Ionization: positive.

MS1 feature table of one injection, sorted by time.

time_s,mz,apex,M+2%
1059,187.136,2.0e0,-
1060,106.905,4.1e0,-
1061,120.060,9.1e0,-
1062,147.935,1.7e1,-
1062,357.270,1.2e1,-
1062,566.897,1.1e1,-
1063,526.436,6.1e0,-
1063,103.099,5.1e0,-
1063,126.097,2.0e0,-
1064,106.910,5.1e0,-
1065,650.864,1.2e1,-
1074,379.796,1.2e1,-
1075,632.624,1.2e1,-
1075,137.467,1.0e1,-
1076,101.944,1.5e1,-
1076,201.012,1.4e1,-
1076,217.867,1.0e1,-
1077,425.802,1.7e1,-
1077,749.549,1.2e1,-
1077,217.863,1.1e1,-
1077,122.970,1.1e1,-
1078,483.706,1.7e1,-
1078,110.957,1.6e1,-
1078,697.567,1.2e1,-
1079,601.644,1.2e1,-
1080,593.671,1.9e1,-
1080,517.695,1.7e1,-
1080,195.921,1.1e1,-
1081,127.460,1.7e1,-
1081,487.718,1.6e1,-
1082,825.485,1.8e1,-
1082,842.472,1.1e1,-
1083,836.454,1.5e1,-
1083,754.510,1.4e1,-
1085,512.833,1.8e1,-
1085,664.599,1.3e1,-
1087,477.711,1.5e1,-
1088,407.765,2.0e1,-
1088,659.587,1.0e1,-
1089,288.827,1.6e1,-
